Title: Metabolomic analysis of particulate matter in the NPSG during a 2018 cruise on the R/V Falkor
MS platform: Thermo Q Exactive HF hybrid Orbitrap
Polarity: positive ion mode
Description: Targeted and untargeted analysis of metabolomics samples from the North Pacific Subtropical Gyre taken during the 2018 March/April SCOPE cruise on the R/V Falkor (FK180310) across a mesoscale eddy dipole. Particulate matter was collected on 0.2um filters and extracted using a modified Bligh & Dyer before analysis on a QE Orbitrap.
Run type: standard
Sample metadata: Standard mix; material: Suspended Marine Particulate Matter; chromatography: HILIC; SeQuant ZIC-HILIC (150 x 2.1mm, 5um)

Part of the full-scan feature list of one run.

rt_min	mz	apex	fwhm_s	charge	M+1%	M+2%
0.04	83.050	1.6e5	4	-	-	-
0.04	81.034	8.5e4	4	-	-	-
0.04	213.924	3.8e4	4	-	-	-
0.06	67.055	8.6e4	4	-	-	-
0.06	88.048	4.8e4	4	-	-	-
0.09	227.165	2.5e5	5	-	-	-
0.09	215.164	2.5e5	391	-	-	-
0.09	253.180	2.3e5	6	-	-	-
0.09	249.185	2.3e5	3	-	-	-
0.12	178.986	1.5e5	9	-	-	-
0.12	96.081	1.5e5	6	-	-	-
0.12	165.127	8.9e4	408	-	-	-
0.14	388.269	2.4e5	4	-	-	-
0.14	308.207	2.3e5	8	-	-	-
0.14	247.166	2.3e5	4	-	-	-
0.14	302.196	2.3e5	6	-	-	-
0.14	288.181	2.2e5	10	-	-	-
0.14	376.233	2.1e5	33	-	-	-
0.14	404.265	2.0e5	6	-	-	-
0.14	276.217	2.0e5	3	-	-	-
0.14	374.254	2.0e5	4	-	-	-
0.14	300.217	1.9e5	4	-	-	-
0.14	292.212	1.9e5	7	-	-	-
0.14	248.186	1.9e5	3	-	-	-
0.14	306.228	1.8e5	5	-	-	-
0.14	244.155	1.8e5	5	-	-	-
0.14	264.181	1.7e5	5	-	-	-
0.14	272.186	1.6e5	6	-	-	-
0.14	378.249	1.6e5	9	-	-	-
0.14	274.165	1.5e5	128	-	-	-
0.14	410.276	1.5e5	8	-	-	-
0.14	278.196	1.5e5	5	-	-	-
0.14	186.944	1.5e5	7	-	-	-
0.14	322.222	1.5e5	6	-	-	-
0.14	390.249	1.5e5	9	-	-	-
0.14	243.207	1.5e5	5	-	-	-
0.14	230.139	1.3e5	428	-	-	-
0.14	139.988	1.2e5	10	-	-	-
0.15	284.197	1.8e5	9	-	-	-
0.15	382.244	1.6e5	30	-	-	-
0.15	348.202	1.6e5	404	-	-	-
0.15	406.244	1.3e5	19	-	-	-
0.15	422.275	1.1e5	16	-	-	-
0.15	531.408	1.0e5	5	-	-	-
0.15	198.113	8.6e4	6	-	-	-
0.17	532.440	1.9e5	7	-	-	-
0.17	408.260	1.7e5	12	-	-	-
0.17	338.217	1.5e5	21	-	-	-
0.17	394.244	1.2e5	62	-	-	-
0.17	366.249	1.2e5	12	-	-	-
0.17	346.186	9.2e4	28	-	-	-
0.18	438.270	9.2e4	32	-	-	-
0.20	94.066	1.4e5	35	-	-	-
0.23	152.082	1.0e5	399	-	-	-
0.23	119.069	1.0e5	296	-	-	-
0.23	434.239	6.8e4	16	-	-	-
0.23	464.286	5.6e4	4	-	-	-
0.23	138.103	4.9e4	6	-	-	-
0.25	357.099	2.4e5	30	-	-	-
0.25	106.066	5.0e4	8	-	-	-
0.26	108.081	9.2e4	59	-	-	-
0.26	126.092	5.4e4	10	-	-	-
0.26	153.102	5.4e4	9	-	-	-
0.26	148.087	5.1e4	18	-	-	-
0.26	299.185	5.1e4	4	-	-	-
0.31	184.097	6.0e4	12	-	-	-
0.31	101.080	4.8e4	24	-	-	-
0.36	205.144	1.7e5	124	-	-	-
0.36	187.144	6.8e4	88	-	-	-
0.36	183.113	6.2e4	19	-	-	-
0.36	271.190	5.8e4	29	-	-	-
0.36	84.064	5.1e4	11	-	-	-
0.37	137.133	5.9e4	84	-	-	-
0.37	226.108	5.8e4	16	-	-	-
0.37	107.050	5.4e4	24	-	-	-
0.37	193.002	4.6e4	6	-	-	-
0.39	284.295	9.7e4	126	-	-	-
0.39	192.102	5.4e4	30	-	-	-
0.39	236.149	5.2e4	12	-	-	-
0.39	237.185	4.8e4	7	-	-	-
0.39	227.200	4.0e4	7	-	-	-
0.40	215.128	2.5e5	402	-	-	-
0.40	222.170	9.9e4	151	-	-	-
0.40	295.190	5.2e4	27	-	-	-
0.42	183.161	5.2e4	16	-	-	-
0.43	219.174	9.5e4	238	-	-	-
0.43	196.133	6.2e4	82	-	-	-
0.43	424.254	5.9e4	19	-	-	-
0.43	267.122	5.3e4	18	-	-	-
0.43	193.134	5.1e4	6	-	-	-
0.43	102.022	4.3e4	6	-	-	-
0.45	281.138	5.4e4	16	-	-	-
0.46	135.102	6.1e4	40	-	-	-
0.46	218.103	5.6e4	14	-	-	-
0.46	126.092	5.3e4	56	-	-	-
0.46	273.170	5.2e4	11	-	-	-
0.48	213.160	7.0e4	90	-	-	-
0.48	153.102	5.9e4	27	-	-	-
0.48	235.132	5.5e4	24	-	-	-
0.48	454.265	4.8e4	8	-	-	-
0.48	105.066	4.2e4	5	-	-	-
0.49	151.148	1.1e5	451	-	-	-
0.49	374.217	7.3e4	97	-	-	-
0.49	153.074	6.2e4	91	-	-	-
0.51	360.201	7.1e4	84	-	-	-
0.51	335.190	6.2e4	29	-	-	-
0.51	138.100	5.7e4	38	-	-	-
0.51	189.113	5.4e4	22	-	-	-
0.51	221.154	4.9e4	21	-	-	-
0.51	139.050	4.4e4	6	-	-	-
0.56	205.123	5.9e4	31	-	-	-
0.56	122.060	5.9e4	7	-	-	-
0.57	283.283	1.7e5	105	-	-	-
0.57	294.952	8.2e4	95	-	-	-
0.57	220.154	5.6e4	29	-	-	-
0.57	214.144	5.2e4	17	-	-	-
0.57	100.040	5.1e4	13	-	-	-
0.57	268.155	4.2e4	20	-	-	-
0.59	122.105	5.7e4	7	-	-	-
0.59	325.165	4.7e4	4	-	-	-
0.59	265.143	4.6e4	6	-	-	-
0.59	381.231	4.6e4	7	-	-	-
0.60	305.157	5.6e4	10	-	-	-
0.60	466.265	5.2e4	14	-	-	-
0.60	145.086	4.1e4	16	-	-	-
0.62	123.092	1.1e5	295	-	-	-
0.62	218.103	5.0e4	5	-	-	-
0.63	177.091	8.9e4	483	-	-	-
0.63	329.196	5.6e4	45	-	-	-
0.63	343.175	5.5e4	34	-	-	-
0.65	129.091	1.3e5	454	-	-	-
0.65	141.054	7.3e4	123	-	-	-
0.65	434.239	5.9e4	59	-	-	-
0.65	193.134	5.3e4	4	-	-	-
0.65	228.232	5.1e4	29	-	-	-
0.65	281.175	4.6e4	17	-	-	-
0.65	226.108	4.6e4	22	-	-	-
0.66	153.127	8.0e4	380	-	-	-
0.66	231.159	4.1e4	10	-	-	-
0.69	105.074	5.8e4	21	-	-	-
0.69	399.395	4.7e4	16	-	-	-
0.72	97.102	4.5e4	14	-	-	-
0.72	198.113	4.2e4	4	-	-	-
0.72	193.002	4.1e4	6	-	-	-
0.72	362.181	4.0e4	8	-	-	-
0.75	281.138	5.4e4	6	-	-	-
0.75	138.066	4.9e4	9	-	-	-
0.77	83.086	6.8e4	115	-	-	-
0.78	156.991	6.1e4	94	-	-	-
0.80	62.982	5.8e4	33	-	-	-
0.80	452.249	4.1e4	6	-	-	-
0.81	317.160	6.7e4	48	-	-	-
0.81	148.087	4.8e4	18	-	-	-
0.81	318.228	4.1e4	10	-	-	-
0.83	325.165	5.4e4	17	-	-	-
0.83	90.056	5.1e4	22	-	-	-
0.83	422.275	4.1e4	6	-	-	-
0.84	114.559	6.3e4	19	-	-	-
0.84	163.133	5.1e4	27	-	-	-
0.84	192.102	4.9e4	11	-	-	-
0.86	171.138	4.9e4	16	-	-	-
0.88	212.074	8.5e4	21	-	-	-
0.88	259.154	5.5e4	25	-	-	-
0.88	243.159	5.1e4	29	-	-	-
0.89	135.067	4.9e4	30	-	-	-
0.89	404.264	4.7e4	10	-	-	-
0.91	199.181	6.6e4	117	-	-	-
0.91	96.045	5.8e4	11	-	-	-
0.91	151.098	5.4e4	17	-	-	-
0.91	207.018	4.9e4	20	-	-	-
0.91	214.144	4.9e4	8	-	-	-
0.91	85.029	4.7e4	23	-	-	-
0.91	274.201	4.7e4	5	-	-	-
0.91	362.181	4.4e4	9	-	-	-
0.92	226.144	5.8e4	22	-	-	-
0.92	135.102	5.3e4	11	-	-	-
0.92	162.984	5.1e4	11	-	-	-
0.92	126.078	5.1e4	27	-	-	-
0.92	381.230	4.5e4	24	-	-	-
0.92	197.081	4.4e4	24	-	-	-
0.92	167.118	4.4e4	6	-	-	-
0.92	434.275	4.4e4	7	-	-	-
0.94	122.105	5.2e4	5	-	-	-
0.95	315.301	5.9e4	87	-	-	-
0.95	205.122	5.0e4	20	-	-	-
0.95	214.107	4.5e4	10	-	-	-
0.95	198.113	4.4e4	6	-	-	-
0.95	97.102	4.1e4	7	-	-	-
0.97	163.098	5.8e4	54	-	-	-
0.97	117.103	5.6e4	7	-	-	-
0.97	452.249	4.9e4	11	-	-	-
0.97	432.259	4.9e4	5	-	-	-
1.01	278.211	6.5e4	106	-	-	-
1.01	466.265	5.2e4	14	-	-	-
1.03	280.263	2.1e5	397	-	-	-
1.03	424.254	6.3e4	54	-	-	-
1.03	318.155	6.3e4	82	-	-	-
1.03	273.170	5.5e4	24	-	-	-
1.03	228.159	5.3e4	40	-	-	-
1.03	240.123	5.0e4	8	-	-	-
